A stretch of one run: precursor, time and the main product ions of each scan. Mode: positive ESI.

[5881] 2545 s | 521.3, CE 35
mass/charge|I(rel) %
502.4|100.0
184.2|39.7
503.4|27.1
504.4|4.0
185.1|2.6

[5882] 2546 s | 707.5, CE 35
mass/charge|I(rel) %
595.5|100.0
596.5|23.5
317.3|3.6
335.3|3.4
521.5|2.1

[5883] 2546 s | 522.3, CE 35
mass/charge|I(rel) %
502.4|100.0
184.1|45.0
503.4|43.6
504.4|7.7
185.2|2.7

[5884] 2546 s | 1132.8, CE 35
mass/charge|I(rel) %
1101.5|100.0
1102.4|4.3
1043.4|3.4
665.3|3.0

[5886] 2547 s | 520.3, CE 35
mass/charge|I(rel) %
502.5|100.0
184.1|30.5
503.5|20.4

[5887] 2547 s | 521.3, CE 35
mass/charge|I(rel) %
502.4|100.0
184.2|40.3
503.4|30.6
504.5|3.8
185.2|2.7

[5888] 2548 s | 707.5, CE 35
mass/charge|I(rel) %
595.5|100.0
596.6|20.0
317.3|5.3
689.6|3.4
577.5|3.2
521.6|2.7
559.5|2.3
613.5|2.2

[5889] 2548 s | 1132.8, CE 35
mass/charge|I(rel) %
1101.4|100.0
1102.5|3.9
1043.7|3.4
522.4|2.2
665.3|2.0

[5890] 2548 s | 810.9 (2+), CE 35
mass/charge|I(rel) %
736.7|100.0
679.9|36.6
680.5|33.9
737.6|23.0
666.1|16.4
788.1|16.0
1164.6|15.3
1165.6|11.0
722.5|11.0
1065.6|9.3
1221.7|7.9
793.8|6.2
727.7|5.8
681.4|4.5
994.6|4.3
1222.8|4.2
1066.6|4.0
792.8|3.6
667.0|3.5
789.1|3.0
671.9|2.8
1166.6|2.8
723.6|2.7
714.7|2.6
995.6|2.5
456.3|2.3

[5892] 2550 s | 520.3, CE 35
mass/charge|I(rel) %
502.4|100.0
184.1|39.8
503.5|22.7
185.1|2.7

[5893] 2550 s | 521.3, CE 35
mass/charge|I(rel) %
502.4|100.0
184.0|33.8
503.4|24.2
504.4|5.2

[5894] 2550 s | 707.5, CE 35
mass/charge|I(rel) %
595.5|100.0
596.6|22.2
317.4|3.9

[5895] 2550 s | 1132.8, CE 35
mass/charge|I(rel) %
1101.4|100.0
1102.5|6.1
665.4|4.6
1043.5|3.4
892.4|2.3

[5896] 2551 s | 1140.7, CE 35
mass/charge|I(rel) %
1081.6|100.0
1082.7|65.3
1121.6|40.4
1122.6|24.8
1083.7|21.6
1123.7|9.6
1084.7|6.8
1010.7|5.5
1053.5|4.5
1111.6|4.0
879.7|2.6
914.6|2.6
1124.7|2.5
1054.5|2.3
1011.6|2.2

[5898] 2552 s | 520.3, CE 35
mass/charge|I(rel) %
502.4|100.0
184.1|37.9
503.5|25.1
185.1|2.1

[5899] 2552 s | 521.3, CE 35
mass/charge|I(rel) %
502.5|100.0
184.0|33.7
503.4|24.9
504.5|4.8
185.1|2.4

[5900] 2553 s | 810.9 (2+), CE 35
mass/charge|I(rel) %
736.6|100.0
680.6|39.9
679.9|36.1
1164.6|19.0
1165.5|16.3
722.6|15.5
737.5|14.9
665.9|12.1
788.8|11.7
1221.5|11.5
666.5|10.3
787.9|9.9
1065.6|9.6
727.7|9.1
793.2|7.7
1222.7|7.1
1066.5|6.8
723.5|6.2
994.5|5.5
1166.8|3.9
681.4|3.7
308.2|3.5
780.6|3.5
421.5|3.1
728.6|3.0
794.0|2.9
714.2|2.9
1067.5|2.9

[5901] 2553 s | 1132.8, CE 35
mass/charge|I(rel) %
1101.4|100.0
1102.5|5.1
1083.7|3.7
665.3|3.4
1043.7|2.9
892.5|2.8

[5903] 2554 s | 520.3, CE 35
mass/charge|I(rel) %
502.4|100.0
184.1|41.9
503.4|27.1
185.2|2.4

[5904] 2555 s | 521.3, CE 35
mass/charge|I(rel) %
502.4|100.0
184.2|35.4
503.4|28.4
504.4|3.5

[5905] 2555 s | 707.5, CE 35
mass/charge|I(rel) %
595.5|100.0
596.5|19.5
317.3|3.5
689.4|3.0

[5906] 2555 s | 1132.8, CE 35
mass/charge|I(rel) %
1101.4|100.0
1102.6|9.2
665.3|4.2
892.4|2.7

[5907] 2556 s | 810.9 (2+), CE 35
mass/charge|I(rel) %
736.7|100.0
680.1|52.0
1164.6|20.3
737.6|20.3
666.1|16.5
788.1|16.1
680.9|14.6
1165.6|12.2
722.4|10.4
1065.5|10.2
1221.7|9.0
793.3|7.7
723.1|6.3
1066.5|5.7
1222.6|5.6
789.0|5.6
728.0|5.5
681.5|5.4
994.6|3.9
666.9|3.8
1166.6|3.3
787.4|3.0
794.1|2.9
439.3|2.4
1223.7|2.2
308.3|2.1
538.3|2.1

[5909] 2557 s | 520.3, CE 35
mass/charge|I(rel) %
502.4|100.0
184.1|40.4
503.4|28.6
185.2|3.5

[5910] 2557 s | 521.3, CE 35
mass/charge|I(rel) %
502.4|100.0
184.1|39.4
503.4|26.0
504.5|4.8
185.1|2.5

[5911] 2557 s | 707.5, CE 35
mass/charge|I(rel) %
595.5|100.0
596.5|19.3
317.3|3.4

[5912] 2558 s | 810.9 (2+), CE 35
mass/charge|I(rel) %
736.6|100.0
680.1|66.2
737.6|21.5
1164.6|19.0
722.6|18.1
788.2|15.6
666.0|13.3
1165.5|11.1
666.7|11.1
1065.5|10.1
1221.6|7.9
1066.5|6.5
681.0|5.6
723.5|5.5
789.1|5.2
793.1|5.0
793.9|4.6
1222.6|4.4
994.5|4.4
727.7|4.2
1166.7|3.4
308.3|3.1
1136.6|2.9
995.7|2.5
538.4|2.5
456.3|2.3
555.4|2.2
681.7|2.1

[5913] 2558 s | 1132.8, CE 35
mass/charge|I(rel) %
1101.4|100.0
1043.6|5.0
1102.6|3.6
665.3|3.4
892.4|2.5

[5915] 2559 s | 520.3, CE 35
mass/charge|I(rel) %
502.4|100.0
184.1|41.5
503.5|23.5

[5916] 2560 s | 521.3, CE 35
mass/charge|I(rel) %
502.4|100.0
184.2|39.6
503.4|23.5
504.5|4.6
185.1|2.0

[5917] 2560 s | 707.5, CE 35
mass/charge|I(rel) %
595.5|100.0
596.5|24.2
317.5|3.7
577.5|2.7

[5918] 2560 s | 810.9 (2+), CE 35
mass/charge|I(rel) %
680.1|100.0
737.1|90.0
736.3|86.6
1164.6|32.2
788.2|30.2
722.5|25.5
666.1|23.2
1165.6|19.2
681.1|14.1
1065.6|12.6
1221.6|12.6
789.1|11.9
727.8|11.6
1222.6|9.7
793.2|9.4
723.1|9.3
738.0|9.2
994.5|7.9
1066.6|7.5
780.5|6.6
1166.6|6.4
308.2|6.4
1137.7|5.8
658.1|4.8
671.6|4.5
1223.7|4.4
667.0|4.2
456.3|4.0

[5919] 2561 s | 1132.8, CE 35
mass/charge|I(rel) %
1101.4|100.0
1102.4|5.6
1100.8|4.6
1043.4|4.1
665.4|2.2

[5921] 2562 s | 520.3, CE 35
mass/charge|I(rel) %
502.4|100.0
184.1|45.1
503.4|30.4

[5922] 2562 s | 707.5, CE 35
mass/charge|I(rel) %
595.5|100.0
596.5|23.2
317.3|4.4
521.6|2.0

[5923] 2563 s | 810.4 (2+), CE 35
mass/charge|I(rel) %
737.1|100.0
736.4|89.6
680.5|64.1
679.8|56.9
1164.6|29.9
788.1|29.0
666.1|22.3
722.7|20.3
1165.6|16.3
1065.6|15.6
1221.7|11.7
738.0|9.7
1222.6|9.5
793.3|8.8
794.2|8.0
994.6|7.8
727.8|7.6
1166.5|7.4
681.7|6.6
723.5|6.1
788.9|6.0
1066.6|5.5
1223.5|4.6
667.1|4.2
795.0|3.4
1067.6|3.3
995.4|3.3
1359.7|3.2

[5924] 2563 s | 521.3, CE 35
mass/charge|I(rel) %
502.4|100.0
184.1|45.2
503.4|28.2
504.4|4.3
185.1|3.3

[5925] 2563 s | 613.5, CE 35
mass/charge|I(rel) %
595.5|100.0
596.6|44.1
521.5|41.8
539.5|26.9
335.4|26.6
503.4|20.9
337.4|14.5
543.6|11.8
540.5|11.5
522.6|11.3
529.5|10.6
409.5|10.2
475.6|10.2
450.4|9.6
504.5|9.5
449.3|9.5
489.5|8.9
490.6|8.3
339.5|7.9
557.4|7.3
415.5|7.3
531.7|6.9
305.4|6.6
515.5|6.5
553.7|6.5
333.3|6.2
517.4|6.2
483.4|6.1

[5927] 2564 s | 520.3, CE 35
mass/charge|I(rel) %
502.4|100.0
184.1|46.8
503.5|27.2
185.2|2.9

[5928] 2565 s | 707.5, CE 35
mass/charge|I(rel) %
595.5|100.0
596.6|18.0
577.5|3.8
317.3|2.9

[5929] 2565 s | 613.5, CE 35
mass/charge|I(rel) %
595.5|100.0
521.6|49.5
596.6|39.8
503.4|27.2
539.6|22.6
489.4|19.0
522.5|16.5
337.3|14.6
335.4|13.2
577.5|11.5
333.1|10.6
543.6|9.8
517.6|9.3
399.5|8.3
529.5|7.9
540.7|7.9
397.4|7.9
515.7|7.9
409.6|7.7
461.3|6.7
559.6|6.5
475.4|6.3
557.8|6.0
450.7|5.7
371.3|5.6
341.4|5.5
241.3|5.4
317.5|5.4

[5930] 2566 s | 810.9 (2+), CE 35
mass/charge|I(rel) %
680.1|100.0
737.1|97.2
736.3|91.3
722.7|46.3
1164.6|33.2
787.9|18.8
666.7|17.9
788.7|17.8
1065.6|17.6
1165.6|17.5
665.8|16.8
681.1|16.3
793.3|15.1
1221.7|13.3
727.9|11.8
794.3|10.8
738.0|10.0
1222.6|9.2
1166.6|8.3
1066.6|8.0
439.3|6.0
995.5|5.4
994.6|4.9
780.5|4.3
308.2|3.9
1223.5|3.6
555.4|3.3
795.3|3.2

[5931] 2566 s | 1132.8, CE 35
mass/charge|I(rel) %
1101.4|100.0
1043.4|4.3
1102.5|3.8
665.5|3.7

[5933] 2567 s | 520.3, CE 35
mass/charge|I(rel) %
502.4|100.0
184.1|46.0
503.4|28.3
185.1|3.1

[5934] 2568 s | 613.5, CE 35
mass/charge|I(rel) %
595.5|100.0
521.5|49.8
596.5|36.9
503.4|28.8
539.4|24.9
522.6|13.4
335.3|12.3
529.4|11.7
337.4|10.9
489.4|10.7
540.5|10.5
543.3|10.3
557.7|8.9
504.4|8.2
517.4|7.9
333.3|6.8
367.4|6.6
515.6|6.4
451.4|6.2
261.3|6.1
477.4|5.7
295.4|5.7
558.5|5.5
475.4|5.4
544.7|5.4
241.2|5.2
383.5|5.2
450.3|5.1

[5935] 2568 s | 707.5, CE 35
mass/charge|I(rel) %
595.5|100.0
596.5|19.4
317.5|2.5
335.4|2.0

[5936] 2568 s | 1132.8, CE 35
mass/charge|I(rel) %
1101.5|100.0
1043.6|3.5
665.5|2.9

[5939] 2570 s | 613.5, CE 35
mass/charge|I(rel) %
595.5|100.0
521.5|34.8
596.6|29.1
539.6|19.3
503.4|17.8
335.3|13.6
337.4|12.6
517.6|10.4
504.4|8.9
522.5|8.7
489.5|8.6
540.5|8.4
449.6|8.2
529.4|7.1
341.6|6.3
241.4|6.2
543.5|5.7
355.5|5.6
201.2|5.5
505.5|5.4
397.5|5.0
475.5|4.9
333.5|4.9
381.3|4.8
261.3|4.6
515.4|4.4
255.3|4.4
399.4|4.4

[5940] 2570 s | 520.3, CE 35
mass/charge|I(rel) %
502.4|100.0
184.1|45.1
503.4|24.3
185.1|2.7

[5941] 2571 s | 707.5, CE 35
mass/charge|I(rel) %
595.5|100.0
596.5|23.4
317.4|3.5

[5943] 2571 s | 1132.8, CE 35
mass/charge|I(rel) %
1101.5|100.0
1102.6|6.3
1043.5|2.9

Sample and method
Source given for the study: Solanum melongena
MS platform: LTQ-FT (Thermo Fisher Scientific)
Sample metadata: cultivar: Senryounigou; tissue: peel of fruit; organism: Solanum melongena
Data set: Comparison of metabolites among eggplant fruit tissues
Accession: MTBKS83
